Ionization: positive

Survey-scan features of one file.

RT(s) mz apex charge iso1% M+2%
870 349.040 5.6e4 - - -
873 366.066 8.5e4 - - -
881 428.036 4.5e4 - - -
886 83.060 1.6e5 - - -
887 104.071 1.9e5 - - -
909 144.982 4.9e5 - - -
918 128.954 2.8e5 - - -
924 164.067 2.7e5 - - -
935 257.933 6.7e4 - - -
945 172.133 1.9e5 - - -
946 163.072 1.4e5 - - -
949 276.196 1.9e5 - - -
954 171.113 4.3e5 - - -
954 119.082 7.1e4 - - -
956 146.981 2.3e5 - - -
962 128.954 3.2e5 - - -
965 400.887 4.3e4 - - -
973 241.155 4.7e4 - - -
974 277.199 4.3e4 - - -
979 166.065 4.7e4 - - -
990 129.139 2.0e5 - - -
991 128.954 3.0e5 - - -
991 176.103 1.3e5 - - -
1011 129.139 1.7e5 - - -
1011 180.045 4.7e4 - - -
1018 375.937 6.3e4 1 20 -
1022 164.103 1.4e5 - - -
1027 104.071 1.3e5 - - -
1027 274.994 6.4e4 - - -
1041 128.954 4.0e5 - - -
1041 351.937 9.2e4 - - -
1049 122.006 4.6e4 - - -
1052 139.018 7.6e4 - - -
1053 129.139 2.6e5 1 11 -
1053 179.035 6.8e4 - - -
1053 367.094 4.7e4 - - -
1055 176.140 4.4e4 - - -
1063 452.881 5.1e4 - - -
1067 129.139 1.6e5 - - -
1070 297.960 7.1e4 - - -
1075 197.017 8.7e4 - - -
1077 143.040 1.1e5 - - -
1077 374.903 1.1e5 - - -
1077 296.926 7.6e4 - - -
1077 273.960 5.6e4 - - -
1081 186.944 1.8e5 1 12 13
1081 202.922 8.5e4 - - -
1081 75.055 8.0e4 - - -
1081 164.930 6.4e4 - - -
1081 89.107 6.1e4 - - -
1081 362.898 5.4e4 - - -
1081 184.889 5.0e4 - - -
1081 208.154 4.3e4 - - -
1083 226.937 1.2e5 - - -
1083 290.884 4.3e4 - - -
1083 218.949 4.3e4 - - -
1084 358.880 7.8e4 - - -
1084 464.844 5.8e4 - - -
1086 570.810 5.1e4 - - -
1088 158.165 1.1e5 - - -
1092 140.972 1.7e5 - - -
1094 125.071 1.6e5 - - -
1094 84.963 1.1e5 - - -
1094 484.843 5.6e4 - - -
1095 128.914 4.4e5 - - -
1095 123.055 8.6e4 - - -
1095 228.232 4.4e4 - - -
1097 149.023 3.5e5 - - -
1097 484.895 7.7e4 - - -
1098 292.908 1.3e5 - - -
1098 70.753 6.0e4 - - -
1100 129.139 4.4e5 - - -
1100 168.888 1.3e5 - - -
1100 209.942 1.3e5 - - -
1100 781.802 1.2e5 - - -
1100 147.169 1.1e5 - - -
1101 128.945 4.1e5 - - -
1101 128.938 2.8e5 - - -
1101 292.876 2.7e5 - - -
1101 234.820 1.6e5 - - -
1101 697.320 1.4e5 - - -
1101 425.287 1.1e5 - - -
1101 103.955 8.7e4 - - -
1101 82.089 7.0e4 - - -
1102 448.850 4.5e5 - - -
1102 888.741 3.2e5 - - -
1102 77.642 1.1e5 - - -
1102 226.904 8.1e4 - - -
1104 926.784 3.9e5 - - -
1104 842.801 3.8e5 - - -
1104 234.077 3.1e5 - - -
1104 946.793 3.0e5 - - -
1104 168.954 2.9e5 - - -
1104 801.813 2.9e5 1 44 -
1104 812.304 2.2e5 2 70 -
1104 298.922 2.1e5 - - -
1104 896.286 2.0e5 - - -
1104 625.802 1.8e5 - - -
1104 792.293 1.7e5 - - -
1104 908.746 1.7e5 - - -
1104 104.008 1.7e5 - - -
1104 75.200 1.6e5 - - -
1104 70.753 1.6e5 - - -
1104 980.266 1.5e5 - - -
1104 79.646 1.5e5 - - -
1104 413.860 1.2e5 - - -
1104 82.089 1.1e5 - - -
1104 215.125 1.1e5 - - -
1104 663.847 9.5e4 - - -
1104 699.769 9.2e4 - - -
1104 86.974 8.8e4 - - -
1105 519.838 3.7e5 - - -
1105 84.963 3.6e5 - - -
1105 583.809 3.3e5 - - -
1105 970.747 3.2e5 - - -
1105 128.944 3.1e5 - - -
1105 823.796 2.8e5 - - -
1105 235.013 2.8e5 - - -
1105 765.740 2.1e5 1 60 -
1105 678.814 1.6e5 - - -
1105 784.778 1.4e5 - - -
1105 773.755 1.1e5 - - -
1107 128.961 4.8e5 - - -
1107 802.782 4.7e5 - - -
1107 603.820 4.7e5 - - -
1107 466.841 3.8e5 - - -
1107 426.868 3.4e5 - - -
1107 209.973 3.3e5 - - -
1107 169.980 3.2e5 - - -
1107 972.721 3.1e5 - - -
1107 969.778 2.7e5 - - -
1107 250.949 2.4e5 - - -
1107 835.757 1.9e5 - - -
1107 994.703 1.9e5 - - -
1107 248.931 1.7e5 - - -
1107 899.729 1.5e5 - - -
1107 890.708 1.3e5 - - -
1107 132.066 1.1e5 - - -
1107 647.782 1.1e5 - - -
1107 85.219 6.9e4 - - -
1108 550.838 4.9e5 - - -
1108 687.801 4.4e5 - - -
1108 976.666 4.0e5 - - -
1108 771.783 3.8e5 - - -
1108 527.887 3.5e5 - - -
1108 106.972 3.3e5 - - -
1108 979.766 3.3e5 - - -
1108 889.746 3.1e5 - - -
1108 709.783 3.0e5 - - -
1108 398.885 2.9e5 - - -
1108 105.042 2.8e5 - - -
1108 897.756 2.8e5 - - -
1108 700.767 2.8e5 - - -
1108 572.806 2.7e5 - - -
1108 466.887 2.6e5 - - -
1108 762.764 2.5e5 - - -
1108 572.851 2.4e5 - - -
1108 981.739 2.3e5 - - -
1108 876.277 2.0e5 - - -
1108 274.792 1.9e5 - - -
1108 128.800 1.8e5 - - -
1108 73.196 1.7e5 - - -
1108 422.884 1.6e5 - - -
1108 70.754 1.6e5 - - -
1108 938.278 1.5e5 - - -
1108 795.737 1.5e5 - - -
1108 80.085 1.2e5 - - -
1108 91.420 1.1e5 - - -
1108 100.752 9.8e4 - - -
1108 89.416 9.4e4 - - -
1108 606.293 8.7e4 - - -
1110 959.757 4.9e5 - - -
1110 601.848 4.6e5 - - -
1110 645.810 4.2e5 - - -
1110 274.922 4.1e5 - - -
1110 729.793 4.0e5 - - -
1110 625.787 4.0e5 - - -
1110 404.886 3.2e5 - - -
1110 824.764 3.0e5 - - -
1110 413.266 2.3e5 - - -
1110 317.916 2.1e5 - - -
1110 739.312 2.1e5 - - -
1110 72.758 1.9e5 - - -
1110 435.855 1.7e5 - - -
1110 689.774 1.7e5 - - -
1110 644.339 1.4e5 - - -
1110 142.967 1.3e5 - - -
1110 332.868 1.3e5 - - -
1110 357.908 1.2e5 - - -
1110 740.816 1.1e5 - - -
1110 659.274 1.0e5 - - -
1110 82.026 8.4e4 - - -
1110 898.259 8.2e4 - - -
1111 674.837 4.9e5 - - -
1111 813.775 3.8e5 - - -
1111 793.765 2.9e5 - - -
1111 865.286 1.9e5 - - -
1111 380.849 1.9e5 - - -
1111 655.330 1.5e5 - - -
1111 677.312 1.5e5 - - -
1111 784.744 1.4e5 - - -
1111 122.097 1.3e5 - - -
1111 168.889 1.2e5 - - -
1111 73.195 1.1e5 - - -
1111 933.704 1.1e5 - - -
1111 75.199 9.2e4 - - -
1113 234.908 5.0e5 - - -
1113 870.701 4.2e5 - - -
1113 170.950 4.2e5 - - -
1113 526.831 4.1e5 - - -
1113 886.764 3.9e5 - - -
1113 297.921 3.8e5 - - -
1113 711.755 3.6e5 - - -
1113 678.769 3.0e5 - - -
1113 783.777 2.7e5 - - -
1113 510.851 2.5e5 - - -
1113 770.312 2.2e5 - - -
1113 804.727 2.1e5 - - -
1113 528.888 2.1e5 - - -
1113 877.746 2.0e5 - - -
1113 728.321 1.8e5 - - -
1113 70.315 1.7e5 - - -
1113 497.856 1.7e5 - - -
1113 212.033 1.6e5 - - -
1113 801.312 1.5e5 - - -
1113 210.943 1.4e5 - - -
1113 941.720 1.4e5 - - -
1113 971.249 1.3e5 - - -
1113 717.331 1.1e5 - - -
1113 731.751 1.1e5 - - -
1113 991.259 1.0e5 - - -
1113 759.322 1.0e5 - - -
1113 613.339 1.0e5 - - -
1113 70.314 9.6e4 - - -
1114 656.801 4.5e5 - - -
1114 509.850 4.5e5 - - -
1114 499.827 4.1e5 - - -
1114 667.793 3.7e5 - - -
1114 539.847 3.7e5 - - -
1114 939.749 3.4e5 - - -
1114 781.303 3.0e5 - - -
1114 590.856 2.9e5 - - -
1114 815.747 2.8e5 - - -
1114 234.902 2.7e5 - - -
1114 751.774 2.6e5 - - -
1114 739.814 2.6e5 - - -
1114 805.760 2.4e5 - - -
1114 634.850 2.3e5 - - -
1114 919.738 2.0e5 - - -
1114 719.304 2.0e5 2 84 -
1114 356.913 1.6e5 - - -
1114 528.855 1.6e5 - - -
1114 559.856 1.6e5 - - -
1114 949.267 1.4e5 - - -
1114 77.643 1.4e5 - - -
1114 844.726 1.4e5 - - -
1114 169.004 1.3e5 - - -
1114 84.970 8.8e4 - - -
1114 77.640 6.8e4 - - -
1116 677.813 4.7e5 - - -
1116 855.765 3.0e5 - - -
1116 991.761 2.5e5 - - -
1116 740.783 2.4e5 - - -
1116 918.268 2.2e5 - - -
1116 907.276 2.1e5 - - -
1116 854.293 1.9e5 - - -
1116 666.321 1.6e5 - - -
1116 865.785 1.2e5 - - -
1117 234.933 2.5e5 - - -
1117 656.833 2.4e5 - - -
1117 708.312 2.3e5 2 57 -
1117 128.970 2.1e5 - - -
1117 72.758 1.6e5 - - -
1117 834.285 1.4e5 - - -
1117 824.799 1.3e5 - - -
1117 553.312 1.2e5 - - -
1117 779.831 8.6e4 - - -
1118 885.796 2.1e5 - - -
1118 823.294 1.7e5 - - -
1118 888.709 1.3e5 - - -
1118 921.712 1.2e5 - - -
1118 420.318 1.1e5 - - -
1118 536.166 9.0e4 - - -
1118 91.421 8.7e4 - - -
1118 302.905 8.4e4 - - -
1120 442.901 4.9e5 - - -
1120 316.920 2.1e5 - - -
1120 718.832 1.9e5 - - -
1120 213.110 1.8e5 - - -
1120 550.870 1.8e5 - - -
1120 705.837 1.3e5 - - -
1120 226.905 1.1e5 - - -
1120 992.729 8.8e4 - - -
1121 862.810 3.2e5 - - -
1121 84.963 3.2e5 - - -
1121 616.814 1.4e5 - - -
1121 88.112 9.3e4 - - -
1121 104.992 8.9e4 - - -
1123 83.060 1.8e5 - - -
1124 147.169 1.2e5 - - -
1124 101.071 6.6e4 - - -
1126 168.939 1.3e5 - - -
1126 199.181 1.1e5 - - -
1126 175.090 5.1e4 - - -
1127 136.062 1.2e5 - - -
1127 90.091 9.4e4 - - -
1127 163.071 8.2e4 - - -
1127 312.907 6.5e4 - - -
1129 327.008 1.1e5 - - -
1129 484.896 9.1e4 - - -
1129 128.973 8.5e4 - - -
1129 119.090 8.1e4 - - -
1129 101.060 6.8e4 - - -
1129 420.332 6.4e4 - - -
1129 290.853 4.2e4 - - -
1130 202.922 7.0e4 - - -
1132 99.055 4.4e4 - - -
1133 184.889 6.9e4 - - -
1135 78.956 2.1e5 - - -
1135 140.972 1.7e5 - - -
1135 180.964 1.4e5 - - -
1136 502.813 1.8e5 - - -
1136 224.128 8.7e4 - - -
1136 172.153 7.3e4 - - -
1136 144.920 5.7e4 - - -
1138 630.784 7.8e4 - - -
1138 132.066 6.6e4 - - -
1138 146.931 6.2e4 - - -
1138 393.290 5.8e4 - - -
1138 436.841 5.7e4 - - -
1138 732.802 5.1e4 - - -
1139 462.820 3.1e5 - - -
1139 568.784 2.0e5 - - -
1139 440.838 1.8e5 - - -
1139 524.821 1.1e5 - - -
1139 329.005 1.0e5 - - -
1139 546.803 9.6e4 - - -
1139 670.803 9.2e4 - - -
1139 586.821 9.2e4 - - -
1139 714.766 9.0e4 - - -
1139 608.777 8.8e4 - - -
1139 692.784 8.4e4 - - -
1139 674.746 7.9e4 - - -
1139 358.853 7.5e4 - - -
1139 652.767 7.5e4 - - -
1139 838.766 6.2e4 - - -
1139 754.784 5.4e4 - - -
1139 230.140 5.2e4 - - -
1139 780.712 5.0e4 - - -
1139 736.748 4.9e4 - - -
1139 145.986 4.8e4 - - -
1139 922.750 4.5e4 - - -
1141 334.874 4.7e5 - - -
1141 224.912 2.7e5 - - -
1141 312.892 2.4e5 - - -
1141 418.856 2.3e5 - - -
1141 268.902 1.6e5 - - -
1141 480.857 1.6e5 - - -
1141 228.910 1.4e5 - - -
1141 542.858 1.3e5 - - -
1141 502.839 1.3e5 - - -
1141 396.874 1.2e5 - - -
1141 608.803 9.5e4 - - -
1141 564.839 8.9e4 - - -
1141 330.876 8.8e4 - - -
1141 648.821 8.7e4 - - -
1141 816.785 5.9e4 - - -
1141 690.722 4.9e4 - - -
1141 144.974 4.8e4 - - -
1141 313.143 4.8e4 - - -
1142 584.758 1.0e5 - - -
1142 144.934 9.9e4 - - -
1142 518.787 9.8e4 - - -
1142 144.932 8.7e4 - - -
1142 74.096 6.8e4 - - -
1142 686.776 5.6e4 - - -
1142 624.776 5.2e4 - - -
1142 646.758 4.8e4 - - -
1142 562.777 4.2e4 - - -
1144 372.829 3.5e5 - - -
1144 412.822 2.4e5 - - -
1144 478.794 1.7e5 - - -
1144 456.812 9.0e4 - - -
1144 600.732 7.3e4 - - -
1144 518.812 6.5e4 - - -
1144 580.812 6.1e4 - - -
1144 624.750 5.0e4 - - -
1144 664.795 5.0e4 - - -
1144 540.795 4.9e4 - - -
1144 602.795 4.6e4 - - -
1145 494.768 1.2e5 - - -
1145 434.830 1.0e5 - - -
1145 144.923 9.9e4 - - -
1145 144.922 9.8e4 - - -
1145 496.831 8.2e4 - - -
1145 412.848 8.0e4 - - -
1145 433.331 7.8e4 - - -
1145 558.831 7.2e4 - - -
1145 534.761 6.3e4 - - -
1145 374.827 4.9e4 - - -
